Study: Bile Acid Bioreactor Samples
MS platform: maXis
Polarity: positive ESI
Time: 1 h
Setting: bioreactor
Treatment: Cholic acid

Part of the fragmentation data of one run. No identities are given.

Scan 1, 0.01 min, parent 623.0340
Tall: 623.031 / 540.005
Medium: 558.016 / 477.989 / 475.992 / 455.987 / 415.972 / 393.970
Short: 541.005 / 478.987 / 457.983 / 413.976 / 351.960 / 331.952

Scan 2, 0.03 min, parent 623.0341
Tall: 623.033 / 540.007
Medium: 558.018 / 477.989 / 475.993 / 393.972
Short: 541.013 / 455.988 / 415.974 / 413.977 / 353.959 / 351.961 / 331.954 / 289.942

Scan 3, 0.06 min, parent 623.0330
Tall: 623.030 / 540.005
Medium: 558.015 / 477.989 / 475.993 / 455.986 / 393.969
Short: 541.009 / 457.983 / 415.971 / 413.974 / 351.959 / 331.952 / 289.941

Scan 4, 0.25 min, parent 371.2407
Tall: 254.159 / 195.112
Medium: 194.129 / 118.086
Short: 255.158 / 237.133 / 220.105 / 196.115 / 191.078 / 167.120 / 166.136 / 140.069 / 125.069

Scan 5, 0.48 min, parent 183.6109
Tall: 110.071
Short: 111.075 / 93.044 / 91.053 / 83.059

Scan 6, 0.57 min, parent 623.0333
Tall: 623.033 / 540.005
Medium: 558.016 / 477.989 / 475.993 / 455.988 / 393.970
Short: 541.007 / 457.979 / 415.972 / 413.976 / 351.958 / 331.954 / 290.927

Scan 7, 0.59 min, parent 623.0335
Tall: 623.028 / 540.004
Medium: 558.013 / 477.988 / 475.993 / 455.986 / 393.971
Short: 541.008 / 457.985 / 415.973 / 413.977 / 351.957 / 331.955 / 289.944

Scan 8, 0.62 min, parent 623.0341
Tall: 623.032 / 540.005
Medium: 558.017 / 477.991 / 475.994 / 455.986 / 393.971
Short: 541.009 / 457.984 / 415.974 / 413.977 / 395.966 / 351.960 / 331.954

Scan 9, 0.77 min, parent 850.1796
Tall: 229.154
Medium: 231.170
Short: 230.158

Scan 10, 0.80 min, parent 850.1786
Tall: 229.155
Medium: 231.171
Short: 622.029 / 232.175 / 230.159 / 86.097

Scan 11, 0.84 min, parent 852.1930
Tall: 231.170
Medium: 622.030 / 232.173 / 229.156
Short: 230.163 / 185.164 / 86.098

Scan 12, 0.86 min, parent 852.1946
Tall: 231.170 / 229.154
Medium: 622.031 / 232.175
Short: 230.157 / 185.166 / 86.095

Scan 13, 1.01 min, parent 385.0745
Tall: 192.034
Medium: 148.040
Short: 194.051 / 193.034 / 187.102 / 171.070 / 158.026 / 122.026 / 120.996 / 120.082 / 120.011 / 84.044

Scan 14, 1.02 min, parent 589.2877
Tall: 187.107
Medium: 303.126 / 285.120 / 268.095
Short: 384.176 / 375.190 / 304.120 / 286.112 / 257.115 / 211.106 / 202.082 / 188.116 / 183.113 / 171.076

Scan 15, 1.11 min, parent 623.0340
Tall: 623.032 / 540.006
Medium: 558.018 / 477.990 / 475.996
Short: 541.009 / 457.986 / 455.990 / 415.972 / 413.978 / 393.971 / 351.958 / 331.952

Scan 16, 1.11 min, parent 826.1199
Tall: 622.027
Medium: 205.096 / 188.070
Short: 623.030 / 206.101 / 189.073

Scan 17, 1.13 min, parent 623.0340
Tall: 623.032 / 540.006
Medium: 558.018 / 477.990 / 475.994 / 455.988 / 415.973 / 413.977 / 393.970
Short: 541.007 / 395.966 / 351.962 / 331.955 / 289.945

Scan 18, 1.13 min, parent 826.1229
Tall: 622.028 / 188.070
Medium: 205.097
Short: 623.031 / 189.075

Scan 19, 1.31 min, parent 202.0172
Tall: 143.072 / 118.065 / 117.056 / 115.054
Medium: 146.060 / 142.064 / 132.081 / 130.066 / 91.054
Short: 188.071 / 170.058 / 144.079 / 116.060 / 116.049

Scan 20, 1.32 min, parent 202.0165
Tall: 143.073 / 142.065 / 118.066 / 117.057 / 115.054
Medium: 146.062 / 132.080 / 130.065 / 91.055
Short: 155.058 / 144.077 / 128.057 / 103.057 / 89.041

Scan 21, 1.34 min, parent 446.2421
Tall: 188.071
Medium: 244.131 / 225.125 / 197.129 / 189.073 / 147.077 / 146.061
Short: 245.136 / 174.130 / 173.130 / 144.078 / 132.080 / 130.053 / 115.094

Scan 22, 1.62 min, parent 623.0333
Tall: 623.031 / 540.006
Medium: 558.016 / 477.989 / 475.993 / 455.988 / 393.970
Short: 541.008 / 457.983 / 415.973 / 413.977 / 351.958 / 331.953 / 289.944

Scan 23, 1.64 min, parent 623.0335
Tall: 623.032 / 540.005
Medium: 558.015 / 477.989 / 475.992 / 393.972
Short: 541.007 / 478.986 / 457.983 / 455.986 / 415.972 / 413.976 / 351.962 / 331.955

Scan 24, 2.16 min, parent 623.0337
Tall: 623.031 / 540.005
Medium: 558.016 / 477.988 / 475.993 / 455.986 / 393.969
Short: 541.009 / 457.984 / 415.973 / 413.975 / 351.960 / 331.953 / 287.946

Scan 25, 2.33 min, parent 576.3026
Tall: 314.171
Medium: 428.213 / 331.162 / 217.122
Short: 573.319 / 350.203 / 315.178 / 266.125 / 246.131 / 245.129 / 244.127 / 215.144 / 214.119 / 213.123

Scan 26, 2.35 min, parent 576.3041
Tall: 314.171
Medium: 217.118
Short: 576.305 / 573.313 / 500.237 / 428.214 / 363.176 / 331.159 / 315.173 / 266.125 / 245.131 / 235.120 / 213.123 / 155.092

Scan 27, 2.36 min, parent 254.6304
Tall: 210.059 / 110.071
Medium: 227.108 / 84.045
Short: 251.118 / 240.065 / 231.013 / 209.099 / 178.130 / 156.079 / 151.090 / 124.118 / 113.117 / 111.077

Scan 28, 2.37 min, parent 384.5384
Tall: 363.175 / 266.125 / 110.071
Medium: 286.175 / 259.135 / 249.098 / 235.120 / 217.118 / 211.143 / 207.123 / 199.107 / 183.148 / 155.092 / 101.071

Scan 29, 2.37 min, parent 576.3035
Tall: 314.172
Medium: 315.174 / 217.118
Short: 576.301 / 573.314 / 500.232 / 428.210 / 363.174 / 331.160 / 266.125 / 235.119 / 195.110

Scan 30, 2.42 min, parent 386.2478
Tall: 183.149 / 155.093 / 110.071
Medium: 286.176 / 266.125 / 249.098 / 211.143 / 189.122 / 84.044
Short: 363.177 / 235.120 / 209.093 / 207.126 / 197.129

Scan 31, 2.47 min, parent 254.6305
Tall: 110.070
Medium: 210.057
Short: 237.093 / 227.112 / 212.054 / 209.103 / 178.132 / 166.064 / 164.048 / 146.089 / 143.123 / 138.065 / 95.063 / 84.043

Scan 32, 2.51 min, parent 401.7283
Tall: 244.130
Medium: 299.208 / 281.198 / 264.173 / 261.121 / 227.100 / 199.108 / 183.149 / 181.136 / 147.077 / 136.072 / 129.103 / 110.071
Short: 130.049

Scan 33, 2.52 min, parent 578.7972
Tall: 314.168 / 217.117
Medium: 218.120
Short: 578.792 / 577.275 / 576.279 / 376.185 / 350.133 / 331.160 / 315.172 / 245.130 / 244.131 / 215.146 / 203.102

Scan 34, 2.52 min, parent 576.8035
Tall: 217.119
Medium: 575.280 / 428.216 / 331.156 / 314.171 / 245.127 / 226.117
Short: 350.138 / 288.191 / 266.123 / 244.131 / 230.113 / 229.154 / 218.129

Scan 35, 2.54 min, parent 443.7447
Tall: 363.180 / 314.173 / 235.119 / 217.117
Medium: 391.173 / 339.202 / 244.127 / 229.157 / 215.141 / 207.124 / 199.106
Short: 213.120 / 201.117 / 110.073

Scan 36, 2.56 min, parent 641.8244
Tall: 314.171
Medium: 315.171 / 269.107 / 217.117
Short: 641.816 / 545.298 / 397.167 / 391.129 / 341.221 / 296.156 / 244.131 / 183.149 / 173.127 / 166.060

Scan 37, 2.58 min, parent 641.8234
Tall: 314.171
Medium: 315.174 / 269.106 / 217.116
Short: 641.815 / 573.307 / 397.166 / 296.159 / 244.124

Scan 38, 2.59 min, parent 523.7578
Tall: 314.171 / 217.119
Medium: 315.171 / 218.123
Short: 463.225 / 245.114 / 244.132 / 244.092 / 213.123 / 211.145 / 201.123 / 199.108 / 183.151 / 133.062

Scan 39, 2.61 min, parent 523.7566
Tall: 217.117
Medium: 314.173
Short: 315.173 / 245.114 / 244.125 / 244.094 / 218.123 / 133.064 / 129.103

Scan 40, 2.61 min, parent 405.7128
Tall: 136.075
Medium: 244.128 / 181.097 / 147.079 / 129.103
Short: 296.161 / 245.132 / 239.150 / 227.106 / 137.078 / 120.081 / 116.068 / 104.052 / 102.056

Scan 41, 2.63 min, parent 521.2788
Tall: 245.113 / 217.117
Medium: 229.118 / 201.123 / 129.102
Short: 443.213 / 358.160 / 246.111 / 244.130 / 244.091 / 216.097 / 199.108 / 133.063 / 102.057

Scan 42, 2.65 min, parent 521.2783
Tall: 217.118
Medium: 245.114 / 229.120 / 201.123
Short: 443.216 / 358.157 / 246.116 / 244.127 / 244.092 / 242.186 / 230.121 / 199.107 / 133.059 / 129.102

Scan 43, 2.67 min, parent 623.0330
Tall: 623.033 / 540.007
Medium: 558.019 / 477.991 / 475.994 / 393.972
Short: 541.008 / 478.990 / 455.985 / 415.973 / 413.976 / 351.961 / 331.954 / 185.094

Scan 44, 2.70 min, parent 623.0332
Tall: 623.030 / 540.004
Medium: 558.013 / 541.006 / 477.990 / 475.993 / 455.984 / 415.971 / 393.970
Short: 457.981 / 413.975 / 351.959 / 331.952 / 289.943

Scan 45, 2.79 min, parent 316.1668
Tall: 272.134
Medium: 273.139 / 213.086 / 200.151 / 183.123 / 129.102
Short: 255.108 / 241.133 / 240.135 / 227.114 / 222.125 / 195.077 / 120.080 / 112.087

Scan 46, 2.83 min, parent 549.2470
Tall: 244.128
Medium: 229.155
Short: 463.255 / 369.141 / 343.198 / 310.213 / 258.108 / 241.082 / 230.157 / 211.144 / 183.149 / 147.076

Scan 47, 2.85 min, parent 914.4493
Tall: 914.450 / 698.337
Medium: 699.339
Short: 700.342 / 671.344 / 670.337 / 585.255 / 553.332 / 456.206 / 438.198 / 344.176 / 245.136 / 244.128 / 217.121

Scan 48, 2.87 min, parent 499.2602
Tall: 474.209 / 314.172 / 217.119
Medium: 363.177 / 346.154 / 315.178
Short: 475.215 / 446.213 / 328.683 / 296.163 / 266.124 / 199.107 / 197.128 / 110.073

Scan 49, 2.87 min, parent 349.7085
Tall: 183.150 / 143.116
Medium: 312.195 / 217.120 / 211.141 / 199.109 / 184.154
Short: 231.101 / 215.137 / 181.101 / 178.061 / 171.108 / 120.078 / 110.072

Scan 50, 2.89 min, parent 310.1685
Tall: 244.165
Medium: 226.154 / 217.133 / 147.114 / 130.086 / 120.081 / 104.052
Short: 245.127 / 227.140 / 218.140 / 181.098 / 148.114 / 129.102 / 84.082

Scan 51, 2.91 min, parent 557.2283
Tall: 245.114 / 173.129
Medium: 201.120
Short: 376.117 / 316.146 / 283.144 / 247.077 / 246.119 / 244.133 / 229.120 / 219.079 / 213.122 / 211.144 / 118.087

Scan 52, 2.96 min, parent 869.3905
Tall: 635.305 / 522.221 / 324.156
Medium: 671.330 / 670.341 / 607.311 / 523.224 / 437.238 / 393.175 / 348.177 / 296.159 / 227.105
Short: 494.228 / 325.158

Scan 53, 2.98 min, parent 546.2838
Tall: 233.127
Medium: 279.133 / 261.122 / 234.131 / 215.140 / 183.148
Short: 376.185 / 300.190 / 262.122 / 211.145 / 197.091 / 143.117 / 136.075 / 116.070

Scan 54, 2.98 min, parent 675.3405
Tall: 244.128
Medium: 441.232 / 428.218 / 326.168 / 261.118 / 245.118 / 230.114 / 227.105 / 217.121 / 197.128 / 173.128 / 169.133
Short: 314.167 / 235.109

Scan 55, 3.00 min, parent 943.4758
Tall: 943.474 / 730.364
Medium: 731.359 / 709.384 / 625.324 / 610.316 / 496.276 / 397.208 / 284.123 / 230.113
Short: 838.421 / 732.364 / 497.235 / 398.210

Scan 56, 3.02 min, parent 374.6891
Tall: 244.165 / 167.081
Medium: 233.095 / 217.134 / 185.092 / 147.113
Short: 245.166 / 245.128 / 226.154 / 168.083 / 130.085 / 129.101 / 122.059 / 120.080

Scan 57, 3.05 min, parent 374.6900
Tall: 244.164 / 167.081
Medium: 233.095 / 226.154 / 217.134 / 185.091 / 147.113
Short: 245.168 / 245.128 / 168.084 / 130.085 / 129.102 / 120.081 / 104.053

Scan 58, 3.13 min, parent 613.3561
Tall: 284.125 / 229.156
Medium: 613.353 / 514.295 / 397.211 / 254.151 / 245.111 / 230.108 / 226.120 / 215.143 / 197.131 / 169.133 / 155.080 / 110.073

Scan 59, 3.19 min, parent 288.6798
Tall: 110.071
Medium: 251.149 / 223.154 / 178.133 / 116.070
Short: 224.156 / 206.129 / 179.135 / 138.067 / 111.073

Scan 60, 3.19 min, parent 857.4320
Tall: 643.328
Medium: 857.425 / 644.335 / 496.277 / 397.206 / 284.123
Short: 645.330 / 612.312 / 610.315 / 593.300 / 541.298 / 497.241 / 230.114 / 229.153

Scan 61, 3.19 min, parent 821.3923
Tall: 489.235 / 245.114 / 244.129
Medium: 821.394 / 749.358 / 523.258 / 279.132 / 246.115 / 230.114 / 213.085
Short: 737.349 / 376.169 / 358.169 / 217.115

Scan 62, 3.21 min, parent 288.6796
Tall: 110.071
Medium: 251.149 / 223.155 / 178.134 / 116.071
Short: 224.160 / 206.128 / 179.136 / 138.066 / 111.073

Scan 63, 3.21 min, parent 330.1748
Tall: 245.114 / 217.133 / 120.081
Medium: 246.116 / 227.104 / 225.098 / 171.113 / 169.097 / 148.058 / 143.117 / 141.103
Short: 268.165 / 218.138 / 170.099

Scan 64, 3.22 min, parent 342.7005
Tall: 243.134 / 215.139
Medium: 230.114 / 213.088
Short: 244.138 / 216.143 / 197.128 / 185.165 / 183.149 / 133.060 / 102.055 / 86.096

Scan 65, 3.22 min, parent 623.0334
Tall: 623.030 / 540.006
Medium: 558.018 / 477.990 / 475.994 / 393.973
Short: 541.007 / 455.986 / 415.975 / 413.976 / 351.960 / 331.953 / 230.113 / 229.154

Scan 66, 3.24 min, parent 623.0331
Tall: 623.032 / 540.005
Medium: 558.016 / 477.990 / 393.972
Short: 541.009 / 475.993 / 457.982 / 455.988 / 415.975 / 413.978 / 351.960 / 331.951 / 244.129

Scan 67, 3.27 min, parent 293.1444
Tall: 263.147 / 235.155 / 228.100 / 146.061 / 122.072
Medium: 200.107 / 186.091 / 182.091 / 130.067 / 128.050 / 116.071 / 95.060
Short: 236.159 / 120.081

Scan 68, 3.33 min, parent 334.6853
Tall: 212.102 / 201.122
Medium: 229.155 / 195.077 / 184.107 / 167.081 / 156.102 / 141.102
Short: 309.145 / 239.139 / 202.126 / 183.148 / 125.070 / 86.096

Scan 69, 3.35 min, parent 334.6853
Tall: 201.123
Medium: 229.154 / 212.103 / 195.078 / 184.107 / 167.081 / 156.102
Short: 309.144 / 239.138 / 202.128 / 183.150 / 141.103 / 125.072 / 86.097

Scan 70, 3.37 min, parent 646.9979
Tall: 428.213 / 230.113
Medium: 645.320 / 644.301 / 429.216 / 331.160 / 323.171
Short: 447.220 / 425.218 / 343.197 / 340.128 / 212.140 / 195.112 / 120.081

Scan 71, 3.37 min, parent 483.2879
Tall: 215.139
Medium: 211.143
Short: 409.246 / 391.231 / 316.188 / 308.196 / 229.156 / 216.140 / 183.149

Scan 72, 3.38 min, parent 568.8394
Tall: 230.113
Short: 468.245 / 231.116 / 213.086

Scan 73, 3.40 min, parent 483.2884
Tall: 215.139
Short: 440.247 / 308.195 / 216.141 / 211.144 / 183.151

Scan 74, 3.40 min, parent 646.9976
Tall: 428.212 / 331.161 / 230.113
Medium: 645.314 / 447.223 / 429.211 / 343.197 / 326.212 / 323.174 / 266.126 / 244.130 / 229.154 / 212.140 / 211.141

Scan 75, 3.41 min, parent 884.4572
Tall: 884.455
Medium: 710.355 / 516.291 / 230.115
Short: 711.347 / 682.364 / 597.266 / 517.288 / 439.293 / 326.205 / 314.163 / 244.126 / 229.102 / 133.085

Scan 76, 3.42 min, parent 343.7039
Tall: 214.130
Medium: 311.182 / 229.155 / 197.103 / 186.134 / 169.107 / 155.081 / 112.087
Short: 217.132 / 215.131 / 157.108 / 154.098 / 140.080 / 127.086

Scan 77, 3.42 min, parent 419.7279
Tall: 230.114
Medium: 365.217 / 337.223 / 252.134 / 245.127 / 217.133 / 213.087 / 183.149 / 155.081
Short: 399.202 / 240.170 / 231.117 / 211.142 / 133.061

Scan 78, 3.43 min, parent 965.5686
Tall: 965.568
Medium: 751.434
Short: 947.577 / 853.491 / 852.485 / 752.435 / 730.353 / 686.408 / 651.399 / 650.388 / 541.287 / 397.204 / 244.128 / 230.113

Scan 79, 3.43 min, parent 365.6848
Tall: 244.165 / 167.081
Medium: 217.132 / 147.113
Short: 245.167 / 245.128 / 226.154 / 215.084 / 168.085 / 130.086 / 129.101 / 122.060 / 120.080 / 84.081

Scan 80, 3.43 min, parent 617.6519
Tall: 316.186
Medium: 341.180 / 317.190 / 244.129 / 211.145
Short: 512.287 / 463.255 / 342.194 / 332.144 / 302.153 / 293.163 / 230.115 / 183.150 / 155.082

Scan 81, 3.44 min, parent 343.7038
Tall: 214.130
Medium: 311.182 / 229.154 / 197.104 / 186.134 / 169.109 / 155.082 / 112.087
Short: 230.159 / 217.131 / 157.108 / 154.098 / 140.084 / 120.081

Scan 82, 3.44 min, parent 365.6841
Tall: 244.166 / 167.082
Medium: 217.135 / 147.113 / 130.086
Short: 245.168 / 245.130 / 226.156 / 215.088 / 168.086 / 129.102 / 122.061 / 120.081 / 104.054

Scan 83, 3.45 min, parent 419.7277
Tall: 337.222 / 230.113
Medium: 399.200 / 365.217 / 252.133 / 245.127 / 217.133 / 213.087 / 183.149 / 155.080
Short: 338.225 / 240.171 / 211.143 / 133.061

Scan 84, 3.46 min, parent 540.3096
Tall: 215.139 / 200.139
Medium: 228.134
Short: 537.303 / 409.245 / 316.186 / 308.196 / 216.142 / 201.142 / 183.111 / 155.118

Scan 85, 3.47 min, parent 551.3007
Tall: 326.207
Medium: 229.155 / 228.134 / 215.139 / 200.140
Short: 437.737 / 327.212 / 201.142 / 155.119

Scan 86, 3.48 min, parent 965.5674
Tall: 965.565
Medium: 751.444
Short: 752.439 / 733.424 / 650.383 / 638.361 / 421.279 / 409.245 / 308.200 / 244.128 / 230.115 / 217.118 / 211.144 / 183.149

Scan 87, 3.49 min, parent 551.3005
Tall: 326.208
Medium: 229.156 / 215.142 / 200.139
Short: 438.239 / 437.741 / 327.210 / 244.130 / 228.133 / 217.130 / 201.130 / 186.125 / 183.113 / 155.118

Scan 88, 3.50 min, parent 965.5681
Tall: 965.563
Medium: 752.428 / 751.440
Short: 852.487 / 755.438 / 650.391 / 545.290 / 537.302 / 522.328 / 428.214 / 354.159 / 308.203 / 230.117 / 211.145

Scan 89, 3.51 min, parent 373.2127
Tall: 229.154
Medium: 217.135 / 120.081
Short: 268.140 / 263.141 / 245.131 / 223.155 / 183.151 / 183.113 / 177.114 / 166.096 / 141.101 / 134.089 / 125.071

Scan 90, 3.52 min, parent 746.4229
Tall: 746.433
Medium: 428.220 / 344.185 / 341.190 / 266.150 / 245.128 / 244.164 / 244.126 / 230.116 / 229.155 / 226.116 / 183.150
Short: 744.391 / 312.198

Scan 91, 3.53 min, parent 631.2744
Tall: 229.097
Medium: 258.108 / 230.101 / 184.075
Short: 485.209 / 276.122 / 241.080 / 240.095 / 215.138 / 188.072 / 183.150 / 183.092 / 147.077 / 130.050
